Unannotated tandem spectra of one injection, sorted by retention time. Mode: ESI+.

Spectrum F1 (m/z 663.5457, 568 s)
93.072 96
99.078 111
109.098 211
111.039 96
141.112 327
151.082 100
153.090 96
209.113 131
255.232 457
281.248 119
309.275 280
310.285 119
311.289 119
366.145 115
383.336 115
471.388 100
625.474 131
626.476 184
660.490 127
661.460 350
661.501 346
663.551 999

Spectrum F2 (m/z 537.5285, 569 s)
99.045 65
127.074 33
133.096 31
165.126 33
193.122 60
211.133 229
243.167 35
253.261 67
254.248 108
255.251 32
271.270 45
281.295 220
282.279 475
283.281 100
284.295 32
299.302 223
309.326 50
310.309 114
311.305 46
327.336 60
535.401 51
537.534 999

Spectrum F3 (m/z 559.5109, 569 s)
115.074 49
165.172 49
168.108 36
185.078 40
193.113 36
205.085 38
231.026 38
255.229 32
259.165 36
287.197 38
295.294 41
361.288 34
365.138 43
365.198 34
381.354 40
507.398 34
523.441 41
526.488 34
542.400 43
543.503 38
557.462 36
559.515 999

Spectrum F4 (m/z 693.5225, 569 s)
115.111 121
117.091 54
173.153 80
217.188 59
255.228 245
256.235 60
281.250 65
289.238 51
299.256 42
309.271 89
337.102 50
377.232 68
381.109 45
679.437 53
685.008 94
685.510 53
686.025 62
690.491 86
691.478 53
691.533 74
692.022 42
693.533 999

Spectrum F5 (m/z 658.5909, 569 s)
97.062 66
122.066 61
167.102 76
215.180 69
255.229 115
277.243 61
283.262 125
291.158 73
307.271 91
309.277 999
310.280 269
317.189 76
319.227 64
334.289 73
401.234 69
403.249 93
459.361 95
626.477 66
641.562 83
655.514 127
656.491 127
658.597 497

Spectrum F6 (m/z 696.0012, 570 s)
115.111 55
173.150 218
175.132 61
255.231 218
281.245 136
289.233 64
295.152 54
309.278 106
337.098 71
381.105 78
429.272 55
685.018 159
692.520 57
692.601 92
693.005 74
693.019 61
693.529 999
693.785 69
693.862 47
694.032 743
694.203 48
696.009 911

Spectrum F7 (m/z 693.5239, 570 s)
115.074 57
115.111 84
117.089 84
155.110 35
173.152 124
175.132 71
231.195 45
255.231 156
281.245 54
309.280 39
365.134 38
377.226 42
379.236 34
685.017 92
685.517 35
686.027 60
687.497 48
689.518 42
690.517 62
691.013 43
691.522 67
693.529 999

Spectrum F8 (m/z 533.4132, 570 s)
97.026 64
117.088 61
141.090 58
161.091 61
183.109 67
235.130 67
253.270 96
254.284 58
256.267 58
279.239 67
281.294 165
282.275 433
282.819 61
283.023 81
299.302 189
309.685 75
337.096 70
365.134 61
491.343 61
530.389 70
531.381 73
533.415 999

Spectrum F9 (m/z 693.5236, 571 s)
115.112 67
117.092 85
173.152 129
174.158 31
231.199 35
233.172 33
255.229 79
270.217 31
281.246 56
309.277 60
310.283 24
685.018 96
685.525 62
686.023 34
687.486 28
689.542 23
690.506 34
691.028 28
691.492 32
691.528 34
691.872 38
693.531 999

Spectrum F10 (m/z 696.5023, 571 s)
115.110 119
117.091 109
173.152 231
231.193 41
233.177 78
255.230 103
281.245 80
298.740 55
309.274 61
371.243 39
377.236 40
429.286 38
685.016 92
685.517 37
686.025 45
687.032 39
687.499 39
693.531 836
694.031 999
694.532 497
694.612 56
696.508 721

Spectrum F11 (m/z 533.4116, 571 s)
95.049 62
105.034 74
141.106 79
141.130 54
143.012 60
165.144 54
232.124 79
251.029 57
254.246 150
262.185 60
281.291 148
282.278 406
291.202 74
310.308 60
327.213 82
327.334 60
329.205 60
365.138 71
375.976 62
530.845 79
531.437 68
533.413 999

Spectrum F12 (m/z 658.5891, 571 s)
101.061 66
105.067 63
107.086 81
113.062 63
223.177 63
225.159 71
227.210 71
253.211 63
267.160 63
309.277 999
310.281 382
361.242 63
403.251 124
459.366 344
585.475 63
621.502 78
639.477 63
641.568 195
642.567 83
655.401 63
656.497 76
658.598 815

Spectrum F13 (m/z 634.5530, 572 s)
199.146 95
227.197 157
255.228 110
267.160 95
283.261 999
284.267 202
309.272 157
310.273 67
327.228 75
346.252 90
347.217 87
351.242 67
363.251 112
364.253 92
377.332 72
384.287 70
433.351 204
485.254 72
615.549 117
631.483 145
632.579 374
634.562 237

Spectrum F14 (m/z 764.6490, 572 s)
109.097 58
119.086 65
145.098 55
177.087 58
177.108 58
217.188 60
231.214 58
262.192 58
281.253 67
283.261 889
284.266 197
289.244 67
293.176 58
307.265 149
345.206 65
366.198 62
424.266 60
487.325 70
761.555 65
762.633 98
762.644 125
764.660 999

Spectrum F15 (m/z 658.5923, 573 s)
177.111 43
196.133 43
236.152 47
269.257 63
309.278 999
310.280 172
311.285 43
337.107 63
361.234 65
363.246 59
403.256 45
404.250 43
441.349 66
459.368 82
460.364 59
641.565 77
642.568 77
643.461 45
655.439 88
656.499 115
656.961 68
658.595 524

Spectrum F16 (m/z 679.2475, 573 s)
239.137 38
258.180 35
283.262 316
284.264 115
309.274 75
337.105 746
338.109 170
339.101 37
365.135 999
366.139 320
367.143 98
407.292 39
439.200 47
473.324 35
486.367 35
495.256 37
596.431 47
664.453 64
676.527 63
676.616 88
677.525 47
677.611 144

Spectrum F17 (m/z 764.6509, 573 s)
119.085 51
120.951 57
135.118 83
159.124 45
226.974 49
227.180 51
232.910 47
239.162 47
271.218 47
283.262 999
284.264 125
307.261 95
443.304 55
463.304 47
761.536 47
761.567 79
761.624 65
762.211 47
762.464 75
762.569 109
762.629 87
764.660 680

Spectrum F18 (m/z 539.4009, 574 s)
141.111 91
221.156 87
234.968 112
253.261 203
254.245 444
257.251 87
281.291 315
282.277 639
283.280 240
284.285 91
299.303 340
306.829 87
309.325 162
310.309 224
311.309 178
327.195 91
428.753 95
493.406 95
507.447 108
519.512 95
537.534 999
539.405 419

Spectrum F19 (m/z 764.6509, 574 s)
117.088 58
118.095 45
137.008 46
173.154 101
201.161 41
269.727 41
283.261 999
284.267 214
285.272 54
293.701 49
307.262 89
345.154 41
366.135 56
445.291 49
469.336 68
545.401 54
760.591 43
761.546 84
761.660 43
762.563 99
762.640 109
764.657 773

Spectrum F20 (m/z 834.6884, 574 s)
123.110 89
131.086 89
159.104 86
173.164 124
241.196 101
270.220 101
275.194 86
299.219 105
307.266 86
309.277 999
310.280 350
323.302 93
345.110 89
515.375 105
550.417 93
589.450 105
698.482 89
698.529 89
803.596 113
832.092 89
832.601 159
832.683 276

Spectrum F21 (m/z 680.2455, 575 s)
135.086 18
173.153 36
183.102 19
243.098 19
283.259 45
284.270 18
307.265 22
337.103 515
338.107 163
365.135 999
366.140 254
367.141 41
392.239 22
608.387 22
631.518 18
647.515 19
663.451 31
676.476 22
676.601 49
677.494 28
677.611 19
678.492 27

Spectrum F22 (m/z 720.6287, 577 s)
109.064 167
168.093 87
177.114 87
189.127 87
195.135 91
204.885 103
207.174 84
211.133 205
265.152 87
279.183 84
282.254 91
283.263 722
284.264 175
307.262 380
309.274 118
340.956 87
492.869 87
603.937 140
717.574 163
718.531 125
718.613 171
720.631 999

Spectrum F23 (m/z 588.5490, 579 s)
95.088 86
107.086 80
151.112 83
189.166 86
196.014 73
209.116 80
211.135 73
228.207 73
255.222 83
271.254 93
283.261 999
284.265 216
337.101 100
365.135 110
389.321 408
425.315 76
569.432 86
571.529 222
572.527 106
585.446 256
586.455 176
588.555 136

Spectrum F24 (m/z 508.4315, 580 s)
107.085 142
111.044 384
133.102 145
142.074 101
147.072 78
159.113 153
161.096 164
177.107 78
179.106 999
180.105 212
181.949 86
182.999 93
195.131 138
205.165 86
206.162 82
265.243 82
311.167 130
365.134 82
371.165 82
486.306 86
505.328 97
506.876 82

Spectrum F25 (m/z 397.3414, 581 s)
98.105 45
106.076 50
107.045 54
119.086 101
133.085 54
135.107 50
143.121 56
147.113 50
157.092 50
159.111 50
163.144 47
173.091 63
175.048 50
189.122 54
195.122 63
247.251 54
274.011 47
299.267 50
327.098 50
372.207 47
395.365 149
397.345 999

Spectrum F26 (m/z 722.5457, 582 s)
107.084 62
115.110 62
117.087 65
145.121 49
173.152 64
175.130 65
283.262 999
284.265 210
285.261 67
307.266 51
365.130 59
381.103 59
395.241 61
704.511 49
718.612 48
719.521 56
719.617 132
720.214 61
720.501 112
720.562 56
720.630 639
722.549 596

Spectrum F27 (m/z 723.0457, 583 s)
115.076 96
115.114 113
117.090 90
149.093 94
173.155 119
231.192 84
233.181 88
283.260 972
284.265 170
337.109 76
365.129 66
381.109 109
411.360 66
469.286 68
707.599 63
714.033 65
714.538 68
719.510 70
720.635 729
721.318 248
721.543 129
723.055 999

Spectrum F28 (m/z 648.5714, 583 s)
107.962 61
113.133 63
221.221 56
222.135 65
255.229 364
256.235 128
277.918 56
281.243 70
283.140 56
283.263 72
284.268 81
295.188 67
309.278 142
337.104 999
338.106 182
355.289 56
517.377 56
645.470 63
645.502 130
646.473 110
647.031 59
648.575 344

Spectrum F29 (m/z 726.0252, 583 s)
115.111 177
117.089 137
173.152 304
174.155 190
179.098 94
231.194 140
283.257 120
337.100 468
365.133 107
369.251 107
387.278 137
417.235 104
445.277 124
714.544 134
722.323 127
722.553 745
722.642 154
723.054 999
723.557 919
724.049 160
724.505 107
726.031 748

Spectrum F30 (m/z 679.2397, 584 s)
193.157 16
243.096 27
245.220 15
283.263 120
284.265 27
307.256 17
337.105 489
338.110 83
339.110 36
365.134 999
366.137 188
367.141 58
383.243 17
391.246 16
642.455 31
663.453 16
675.483 18
676.609 148
677.421 27
677.491 23
677.517 16
677.603 52

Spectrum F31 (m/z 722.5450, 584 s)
99.042 50
115.111 81
167.109 72
173.153 85
175.130 38
233.170 49
269.717 48
283.262 619
284.263 213
285.270 63
307.263 51
311.217 58
337.099 36
365.137 38
365.282 38
381.106 69
658.449 38
714.038 96
714.547 43
720.214 37
720.634 303
722.552 999

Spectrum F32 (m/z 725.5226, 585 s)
115.111 135
117.089 59
173.153 103
231.191 60
233.174 59
283.261 42
284.267 81
311.217 48
337.101 48
349.254 41
365.130 42
381.105 41
429.278 38
714.039 37
716.521 39
717.010 50
721.646 82
722.550 999
722.628 53
723.053 714
723.556 529
725.530 772

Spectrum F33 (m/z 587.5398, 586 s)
109.104 78
113.131 87
129.063 74
141.113 74
159.119 94
198.140 74
226.950 78
241.180 78
266.153 91
283.262 999
284.265 268
291.236 74
385.773 84
389.327 145
549.444 223
550.455 120
551.461 113
571.527 110
572.532 155
584.430 155
585.428 116
587.545 585

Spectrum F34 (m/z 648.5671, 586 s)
107.088 48
117.088 45
125.092 45
139.112 45
183.101 76
195.129 45
223.090 45
247.170 47
255.230 407
256.227 45
277.100 56
277.180 58
295.151 73
295.188 48
323.223 80
327.230 47
337.102 999
338.102 171
353.254 71
449.338 54
560.425 47
645.479 50

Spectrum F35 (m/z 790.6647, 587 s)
91.052 75
119.008 78
133.086 75
161.134 134
185.130 75
233.165 93
271.249 68
307.261 187
308.287 78
309.277 999
310.282 255
442.890 72
476.309 72
499.361 75
502.325 75
536.789 72
591.438 100
694.493 81
734.523 72
787.556 75
788.654 361
790.673 924

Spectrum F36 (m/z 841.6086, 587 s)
115.077 108
115.110 95
117.090 79
173.028 61
173.154 244
207.171 79
217.162 59
231.198 124
233.172 86
258.253 54
259.921 56
269.253 72
289.232 81
311.211 61
337.112 75
365.132 81
735.526 54
837.624 63
838.632 712
839.132 999
839.640 558
841.615 757

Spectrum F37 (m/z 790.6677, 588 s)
95.084 77
116.079 77
133.090 74
175.135 71
233.183 68
261.118 74
309.278 839
310.277 195
313.264 68
318.213 80
325.224 89
326.994 74
366.145 71
413.451 86
515.380 71
537.448 77
696.822 68
787.539 89
787.600 154
788.575 80
788.657 251
790.674 999

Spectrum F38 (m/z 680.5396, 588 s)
111.081 58
125.095 45
137.094 51
151.108 47
223.138 44
267.156 42
269.717 40
283.262 81
284.262 70
297.168 44
337.104 659
338.107 115
339.107 46
361.238 99
362.235 49
365.136 999
366.137 180
367.140 44
379.248 105
383.138 42
648.493 40
680.545 87

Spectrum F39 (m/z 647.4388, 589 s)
90.976 91
108.084 108
115.075 87
175.132 100
214.157 112
234.207 95
255.231 332
256.245 91
291.168 87
292.054 95
294.202 87
326.211 95
327.246 100
337.105 999
359.755 87
361.326 87
424.339 104
448.279 95
449.350 124
450.350 95
640.111 95
645.483 166

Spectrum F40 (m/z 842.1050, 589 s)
115.111 281
173.154 173
174.152 121
175.132 101
185.136 77
205.866 75
214.154 70
231.198 75
290.233 72
291.209 103
341.269 67
365.133 132
485.353 83
486.333 67
682.631 124
831.291 70
838.633 604
839.138 999
839.546 77
839.640 702
840.138 470
842.113 253

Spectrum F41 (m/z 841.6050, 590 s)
101.093 67
115.079 64
115.111 206
123.119 75
173.152 321
174.157 110
185.135 64
214.154 70
231.198 110
255.240 64
259.178 64
280.262 94
291.216 64
371.244 118
443.844 67
461.303 70
465.333 75
838.632 999
839.133 844
839.563 78
839.643 394
841.610 718

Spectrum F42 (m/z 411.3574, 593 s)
95.084 30
119.084 30
121.102 29
135.111 35
139.080 39
149.129 32
163.143 32
165.157 36
172.117 27
179.143 30
192.986 30
201.126 27
201.979 42
241.118 36
260.934 32
272.158 32
275.274 67
341.860 49
350.788 38
396.293 39
409.337 29
411.360 999

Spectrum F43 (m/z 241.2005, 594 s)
97.988 45
105.033 69
123.114 47
127.148 45
127.959 55
145.965 43
159.086 65
176.981 49
178.987 41
198.051 43
200.087 51
201.180 47
210.922 43
214.917 55
216.003 45
218.879 57
218.994 41
223.165 41
230.964 53
231.071 51
234.974 49
241.204 999

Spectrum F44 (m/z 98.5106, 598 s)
89.007 500
90.007 999

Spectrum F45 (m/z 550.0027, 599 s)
115.959 362
133.969 141
184.944 77
453.954 68
506.906 71
508.972 98
525.989 84
526.992 999
527.489 344
527.989 137
528.491 148
528.995 71
534.001 180
537.002 137
537.503 171
537.986 102
538.498 856
539.006 337
539.499 323
539.996 82
540.497 105
545.502 112

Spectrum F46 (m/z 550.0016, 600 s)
115.959 308
131.970 112
133.967 99
184.948 110
508.987 131
525.989 142
526.477 86
526.989 999
527.490 536
527.995 118
534.008 193
534.491 126
536.995 171
537.501 112
537.996 99
538.498 785
539.001 330
539.506 284
539.999 102
540.500 179
547.002 104
550.007 129

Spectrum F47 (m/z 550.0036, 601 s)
94.013 81
113.961 100
115.958 225
133.969 117
508.979 117
525.991 109
526.991 815
527.492 280
527.991 119
529.494 76
529.985 71
531.032 71
537.504 149
537.987 166
538.498 999
538.593 73
539.000 290
539.499 209
540.010 141
540.494 152
545.952 92
550.009 138

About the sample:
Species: Homo sapiens
MS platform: maXis
Sample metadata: material: skin swab
Dataset: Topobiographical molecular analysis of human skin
